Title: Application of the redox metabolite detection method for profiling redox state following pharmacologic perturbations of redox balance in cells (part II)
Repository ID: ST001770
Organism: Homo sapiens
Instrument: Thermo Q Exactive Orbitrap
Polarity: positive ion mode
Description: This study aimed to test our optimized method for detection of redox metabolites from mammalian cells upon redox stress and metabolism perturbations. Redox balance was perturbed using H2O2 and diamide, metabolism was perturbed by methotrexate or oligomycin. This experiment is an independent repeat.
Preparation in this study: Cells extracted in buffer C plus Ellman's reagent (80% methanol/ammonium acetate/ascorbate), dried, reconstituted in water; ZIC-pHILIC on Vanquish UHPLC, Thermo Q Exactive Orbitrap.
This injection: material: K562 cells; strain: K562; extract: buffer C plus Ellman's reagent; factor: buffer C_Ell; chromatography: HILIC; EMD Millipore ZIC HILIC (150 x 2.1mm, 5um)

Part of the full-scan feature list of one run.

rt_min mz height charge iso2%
10.88 112.050 7.2e4 - -
10.88 310.113 6.7e4 - -
10.88 166.086 6.2e4 - -
10.92 396.091 3.3e5 - -
10.92 726.011 2.6e5 - -
10.92 219.005 2.4e5 - -
10.92 251.000 1.6e5 - -
10.92 244.066 1.5e5 - -
10.92 761.586 1.4e5 - -
10.92 719.089 1.2e5 - -
10.92 177.958 1.2e5 - -
10.92 567.969 1.1e5 - -
10.92 151.096 1.1e5 - -
10.92 823.987 1.0e5 - -
10.92 100.076 1.0e5 - -
10.92 808.010 9.0e4 - -
10.92 251.185 9.0e4 - -
10.92 691.067 8.8e4 - -
10.92 798.041 8.4e4 - -
10.92 409.183 6.4e4 - -
10.92 383.217 5.9e4 - -
10.96 546.999 3.7e5 - -
10.96 553.060 2.2e5 - -
10.96 97.991 2.1e5 - -
10.96 336.104 1.9e5 - -
10.96 298.096 1.4e5 - -
10.96 426.101 1.0e5 - -
10.96 281.099 1.0e5 - -
10.96 119.035 1.0e5 - -
10.96 410.025 9.5e4 - -
10.96 560.924 9.5e4 - -
10.96 304.248 9.3e4 - -
10.96 474.183 9.3e4 - -
10.96 139.018 8.7e4 - -
10.96 100.112 8.0e4 - -
10.96 935.028 7.9e4 - -
10.96 548.997 7.8e4 - -
10.96 126.999 7.7e4 - -
10.96 212.080 6.5e4 - -
10.96 507.698 6.1e4 - -
10.96 265.179 5.9e4 - -
10.96 649.931 5.7e4 - -
10.99 545.949 5.9e5 - -
10.99 205.082 5.3e5 1 -
10.99 643.925 2.6e5 - -
10.99 586.975 2.5e5 - -
10.99 268.103 2.2e5 - -
10.99 214.099 1.8e5 - -
10.99 247.093 6.4e4 - -
11.03 313.175 1.2e5 - -
11.03 548.000 8.3e4 - -
11.06 287.063 1.2e5 - -
11.06 250.093 8.3e4 - -
11.06 120.055 6.7e4 - -
11.06 187.071 5.5e4 - -
11.06 347.167 5.4e4 - -
11.06 227.175 5.3e4 - -
11.06 220.118 5.0e4 - -
11.10 338.341 6.1e5 - -
11.10 176.037 4.2e5 - -
11.10 420.331 4.1e5 - -
11.10 912.004 4.1e5 1 -
11.10 298.114 3.0e5 - -
11.10 274.014 1.6e5 - -
11.10 950.821 1.4e5 - -
11.10 274.971 1.1e5 - -
11.10 448.363 1.1e5 - -
11.10 292.981 1.1e5 - -
11.10 428.275 1.0e5 - -
11.10 431.384 9.5e4 - -
11.10 612.119 6.6e4 - -
11.10 464.373 6.1e4 - -
11.10 248.076 6.0e4 - -
11.10 441.110 5.8e4 - -
11.10 174.992 5.7e4 - -
11.10 150.027 5.6e4 - -
11.10 404.981 5.5e4 - -
11.10 278.202 5.2e4 - -
11.14 567.061 4.4e5 1 -
11.14 226.055 3.9e5 - -
11.14 809.010 3.0e5 1 -
11.14 97.029 2.0e5 - -
11.14 294.054 1.5e5 - -
11.14 319.113 1.4e5 - -
11.14 241.154 1.1e5 - -
11.14 213.094 1.1e5 - -
11.14 266.088 9.8e4 - -
11.14 502.986 9.1e4 - -
11.14 319.161 8.6e4 - -
11.14 220.133 8.0e4 - -
11.14 178.950 7.6e4 - -
11.14 737.994 7.1e4 - -
11.14 307.032 6.5e4 - -
11.14 177.113 6.4e4 - -
11.14 131.162 6.4e4 - -
11.14 532.438 6.1e4 - -
11.14 285.183 5.0e4 - -
11.17 589.044 1.0e6 1 6
11.17 254.087 1.2e5 - -
11.17 330.008 1.1e5 - -
11.17 195.977 7.7e4 - -
11.17 184.141 6.2e4 - -
11.17 167.106 5.8e4 - -
11.17 169.122 5.6e4 - -
11.17 532.384 5.4e4 - -
11.21 188.176 1.0e6 - -
11.21 744.082 7.9e5 1 9
11.21 191.066 7.5e5 - -
11.21 529.987 5.8e5 - -
11.21 538.083 3.2e5 - -
11.21 138.055 3.1e5 - -
11.21 231.011 2.7e5 - -
11.21 611.025 2.6e5 - -
11.21 426.991 2.4e5 - -
11.21 282.096 2.2e5 - -
11.21 366.115 9.9e4 - -
11.21 551.967 9.5e4 - -
11.21 313.111 7.3e4 - -
11.21 264.086 5.9e4 - -
11.21 372.066 5.7e4 - -
11.21 172.133 5.5e4 - -
11.24 300.107 1.0e6 1 -
11.24 123.055 6.2e5 - -
11.24 372.544 3.8e5 - -
11.24 343.039 3.2e5 - -
11.24 364.065 2.3e5 - -
11.24 665.038 1.1e5 - -
11.24 321.057 1.1e5 - -
11.24 285.200 1.1e5 - -
11.24 450.018 7.4e4 - -
11.24 257.153 7.3e4 - -
11.24 120.044 7.0e4 - -
11.24 130.086 6.8e4 - -
11.24 766.061 5.9e4 - -
11.24 183.102 5.8e4 - -
11.24 152.057 5.2e4 - -
11.24 663.451 5.0e4 - -
11.24 181.008 5.0e4 - -
11.28 233.124 2.0e5 - -
11.28 172.060 1.2e5 - -
11.28 334.124 8.9e4 - -
11.28 125.090 8.5e4 - -
11.28 145.049 7.3e4 - -
11.28 495.157 5.8e4 - -
11.28 219.195 5.4e4 - -
11.32 134.045 3.3e5 - -
11.32 184.083 1.5e5 - -
11.32 483.014 7.8e4 - -
11.32 88.039 7.4e4 - -
11.32 364.100 6.5e4 - -
11.35 449.077 1.0e6 1 9
11.35 261.036 9.7e5 1 -
11.35 177.050 8.5e5 - -
11.35 207.005 7.7e5 - -
11.35 631.169 6.6e5 1 -
11.35 278.063 5.7e5 - -
11.35 521.066 4.7e5 - -
11.35 408.161 4.3e5 1 -
11.35 199.032 3.3e5 - -
11.35 98.984 3.3e5 - -
11.35 287.087 3.1e5 - -
11.35 543.048 3.0e5 - -
11.35 343.053 2.6e5 - -
11.35 306.094 2.5e5 - -
11.35 587.109 2.5e5 - -
11.35 333.057 2.1e5 - -
11.35 768.031 2.1e5 - -
11.35 298.052 1.8e5 - -
11.35 378.186 1.8e5 - -
11.35 790.011 1.7e5 - -
11.35 437.079 1.5e5 - -
11.35 158.045 1.5e5 - -
11.35 366.069 1.2e5 - -
11.35 222.108 1.2e5 - -
11.35 122.096 1.2e5 - -
11.35 475.203 1.0e5 - -
11.35 488.164 1.0e5 - -
11.35 159.040 9.4e4 - -
11.35 565.030 9.0e4 - -
11.35 298.992 9.0e4 - -
11.35 269.076 8.4e4 - -
11.35 934.089 8.4e4 - -
11.35 241.082 7.4e4 - -
11.35 811.994 7.2e4 - -
11.35 452.151 6.3e4 - -
11.35 494.937 5.3e4 - -
11.39 362.119 1.7e5 - -
11.39 402.977 1.5e5 - -
11.39 431.102 1.4e5 - -
11.39 705.938 1.1e5 - -
11.39 421.335 1.0e5 - -
11.39 109.028 9.1e4 - -
11.39 471.059 9.0e4 - -
11.39 538.165 9.0e4 - -
11.39 391.181 8.3e4 - -
11.39 221.149 7.3e4 - -
11.39 351.068 6.9e4 - -
11.39 172.169 6.7e4 - -
11.39 278.202 6.1e4 - -
11.39 305.079 5.8e4 - -
